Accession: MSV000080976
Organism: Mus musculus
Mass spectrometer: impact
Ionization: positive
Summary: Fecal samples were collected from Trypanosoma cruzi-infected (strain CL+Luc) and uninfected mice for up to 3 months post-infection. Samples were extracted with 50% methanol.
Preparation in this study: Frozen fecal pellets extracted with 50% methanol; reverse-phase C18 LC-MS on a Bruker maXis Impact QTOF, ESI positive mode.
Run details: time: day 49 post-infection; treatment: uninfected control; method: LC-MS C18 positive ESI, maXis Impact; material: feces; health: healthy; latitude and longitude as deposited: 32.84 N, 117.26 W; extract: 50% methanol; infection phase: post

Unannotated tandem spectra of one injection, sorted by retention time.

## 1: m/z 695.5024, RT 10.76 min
ions = [(117.095, 100), (447.294, 88), (505.335, 70), (175.135, 67), (389.253, 66), (679.459, 66), (621.418, 66), (651.429, 60), (563.377, 58), (419.261, 55), (477.303, 55), (424.272, 54), (482.316, 51), (438.289, 50), (453.294, 49), (157.125, 47), (593.386, 46), (409.268, 46), (535.347, 45), (233.177, 42), (467.311, 42), (540.358, 41)]

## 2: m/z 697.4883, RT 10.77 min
ions = [(424.273, 100), (447.294, 99), (453.294, 86), (505.334, 84), (395.252, 83), (511.335, 80), (482.317, 79), (563.375, 78), (117.095, 76), (679.460, 76), (419.261, 73), (651.430, 72), (621.419, 71), (389.252, 71), (409.267, 68), (438.290, 68), (467.309, 65), (477.303, 59), (175.135, 59), (593.386, 59), (496.331, 55), (380.247, 53)]

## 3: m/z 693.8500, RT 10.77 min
ions = [(117.094, 100), (447.292, 90), (505.335, 82), (679.460, 80), (621.418, 76), (175.136, 76), (453.296, 71), (419.262, 70), (563.377, 68), (424.274, 67), (389.252, 65), (467.309, 63), (651.428, 63), (477.303, 60), (438.290, 59), (380.246, 56), (482.313, 55), (409.269, 53), (395.254, 51), (511.337, 51), (593.385, 51), (535.346, 49)]

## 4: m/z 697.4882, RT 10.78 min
ions = [(697.480, 100), (447.296, 8), (453.296, 8), (505.337, 8), (482.318, 8), (679.463, 7), (117.095, 7), (621.422, 7), (424.276, 7), (563.379, 7), (389.254, 6), (651.431, 6), (438.291, 6), (409.269, 6), (467.312, 6), (395.255, 6), (477.305, 6), (419.264, 5), (511.338, 5), (380.249, 5), (593.389, 5), (540.360, 4)]

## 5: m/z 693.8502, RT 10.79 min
ions = [(117.094, 100), (447.295, 93), (453.297, 85), (424.276, 83), (505.336, 79), (679.463, 77), (621.421, 74), (563.379, 72), (389.253, 72), (419.264, 71), (175.136, 71), (438.291, 70), (482.317, 68), (651.430, 64), (477.305, 63), (511.339, 62), (467.313, 62), (395.255, 59), (535.349, 57), (361.223, 55), (380.248, 50), (409.270, 49)]

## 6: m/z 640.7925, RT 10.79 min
ions = [(447.294, 100), (505.337, 95), (389.253, 73), (563.379, 68), (117.095, 68), (621.420, 56), (175.136, 54), (409.272, 46), (438.292, 43), (380.248, 37), (467.314, 37), (233.178, 29), (157.126, 28), (186.127, 26), (496.332, 26), (115.079, 25), (313.201, 25), (331.212, 23), (438.793, 22), (99.085, 22), (506.340, 21), (371.243, 21)]

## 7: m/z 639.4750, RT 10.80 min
ions = [(447.296, 100), (505.338, 89), (389.254, 85), (117.094, 79), (563.377, 75), (438.290, 71), (409.271, 64), (621.420, 60), (467.312, 58), (380.250, 55), (175.137, 54), (496.332, 44), (438.794, 42), (233.178, 37), (331.212, 35), (186.127, 34), (371.241, 32), (313.203, 31), (351.229, 30), (409.770, 29), (108.090, 28), (99.085, 28)]

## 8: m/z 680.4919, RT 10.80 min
ions = [(677.464, 100), (677.709, 59), (677.797, 57), (117.095, 54), (678.456, 52), (677.962, 49), (678.699, 46), (447.296, 45), (665.446, 41), (678.954, 40), (678.132, 39), (621.420, 36), (505.337, 34), (389.254, 32), (491.321, 32), (563.380, 31), (549.363, 30), (433.279, 29), (375.236, 28), (431.283, 28), (607.407, 28), (489.326, 27)]

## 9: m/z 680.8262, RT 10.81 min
ions = [(117.095, 100), (677.460, 99), (447.295, 96), (505.335, 92), (677.711, 86), (677.963, 81), (678.457, 77), (677.794, 76), (175.136, 76), (433.277, 76), (491.322, 76), (563.378, 74), (665.449, 73), (549.363, 66), (389.253, 66), (621.421, 65), (489.326, 63), (375.237, 62), (607.405, 60), (460.303, 59), (402.261, 57), (431.283, 57)]

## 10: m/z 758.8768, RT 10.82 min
ions = [(117.095, 100), (175.136, 77), (755.512, 60), (157.126, 50), (755.178, 46), (115.079, 46), (99.085, 44), (755.843, 44), (621.419, 44), (505.335, 40), (679.464, 38), (447.295, 34), (737.500, 33), (563.378, 33), (490.316, 32), (609.383, 32), (548.357, 31), (233.178, 30), (461.293, 30), (756.180, 29), (133.089, 29), (433.277, 28)]

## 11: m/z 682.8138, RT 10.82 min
ions = [(447.294, 100), (679.463, 79), (505.337, 77), (431.282, 72), (117.095, 71), (563.378, 68), (438.291, 67), (433.278, 66), (409.270, 66), (491.320, 65), (621.420, 62), (467.312, 61), (402.262, 61), (489.322, 59), (389.254, 58), (460.305, 54), (665.445, 53), (607.403, 53), (175.136, 51), (375.238, 51), (380.250, 50), (518.346, 50)]

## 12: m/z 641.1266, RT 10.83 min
ions = [(447.294, 100), (505.336, 88), (389.253, 77), (621.420, 74), (563.379, 66), (117.094, 66), (438.290, 49), (467.314, 46), (380.250, 45), (409.269, 44), (175.137, 42), (496.334, 30), (157.125, 30), (525.354, 26), (331.213, 25), (108.090, 24), (371.244, 24), (157.108, 23), (233.178, 23), (186.128, 22), (506.342, 22), (351.227, 20)]
